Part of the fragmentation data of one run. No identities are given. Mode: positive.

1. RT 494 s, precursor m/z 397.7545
s [above 30% of base peak]: 317.1788	335.1907 | m [10-30%]: 86.0979	163.0142	184.0755	318.1832	331.2151	336.1903 | w [below 10%]: 125.0000	181.0319	313.2050

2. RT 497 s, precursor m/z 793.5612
s [above 30% of base peak]: 184.0728 | m [10-30%]: 146.9801	185.0749	502.3320	599.4979	621.4850	745.4813	782.5670 | w [below 10%]: 186.0824	500.3103	503.3316	600.5137	622.4958	746.4890	778.5241	779.5402	783.5760	784.5710

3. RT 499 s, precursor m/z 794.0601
s [above 30% of base peak]: 184.0731 | m [10-30%]: 146.9799	621.4824	745.4716	782.5668 | w [below 10%]: 104.1064	125.0037	185.0764	500.3167	502.3269	503.3304	599.5038	600.5082	622.4850	746.4792	778.5306	780.5453	783.5727

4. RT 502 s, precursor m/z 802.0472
s [above 30% of base peak]: 146.9811	599.5045	621.4852	622.4896	745.4783	746.4818 | m [10-30%]: 502.3282	600.5099 | w [below 10%]: 81.0715	86.0970	164.9905	263.2355	465.2382	503.3346	524.3105	623.4936	747.4877	802.0444

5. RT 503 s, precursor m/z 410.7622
s [above 30% of base peak]: 337.2055 | m [10-30%]: 319.1945	338.2093	355.2169 | w [below 10%]: 86.0966	95.0853	124.9997	163.0174	180.9564	184.0744	198.9682	216.9773	224.1078	258.0456	271.1440	320.2010	339.2109	341.1963

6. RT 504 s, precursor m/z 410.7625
s [above 30% of base peak]: 337.2043 | m [10-30%]: 319.1930	338.2092	355.2143 | w [below 10%]: 86.0975	95.0838	124.9995	136.9982	163.0169	180.9529	184.0735	198.9677	216.9781	258.0393	317.1833	320.1977	335.1901	356.2230

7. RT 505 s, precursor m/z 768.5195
s [above 30% of base peak]: 184.0731	601.5236	765.5305 | m [10-30%]: 449.2037	502.3268	575.5007	599.5053	602.5234	711.4327	766.5372 | w [below 10%]: 95.0843	170.0593	265.2558	467.2079	473.1989	503.3414	597.4927	768.5103

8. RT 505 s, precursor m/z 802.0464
s [above 30% of base peak]: 146.9817	599.5055	621.4855	622.4884	745.4789	746.4822 | m [10-30%]: 465.2399	502.3310	600.5063 | w [below 10%]: 86.0981	123.1176	164.9926	184.0738	263.2372	503.3326	524.3104	623.4921	747.4830

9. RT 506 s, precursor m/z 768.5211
s [above 30% of base peak]: 184.0742	601.5146 | m [10-30%]: 170.0585	502.3302	575.5066	576.5067	599.5029	602.5237	711.4283	765.5348	766.5435 | w [below 10%]: 449.2020	473.1986	503.3337	600.5093	756.5411

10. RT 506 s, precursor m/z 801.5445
s [above 30% of base peak]: 146.9812	599.5034	621.4852	622.4912	745.4767	746.4811 | m [10-30%]: 502.3293	600.5046 | w [below 10%]: 86.0980	164.9927	184.0745	263.2348	465.2402	503.3282	524.3105	623.4940	747.4828	801.5394

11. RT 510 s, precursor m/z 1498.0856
s [above 30% of base peak]: 184.0730	782.5702	783.5743 | m [10-30%]: 784.5760 | w [below 10%]: 185.0753	756.5530	757.5598	778.5356	780.5541	785.5778

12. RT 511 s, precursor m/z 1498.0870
s [above 30% of base peak]: 184.0729	782.5697	783.5730 | m [10-30%]: 784.5772 | w [below 10%]: 185.0761	756.5546	757.5584	780.5516	785.5821

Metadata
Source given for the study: food metagenome
MS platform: maXis
Extract: ethanol-water
Method: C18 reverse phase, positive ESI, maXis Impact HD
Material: food
Study: GFOP - Food - Plate1-26;28
Tags: Food, Global FoodOmics, GFOP, Beverage
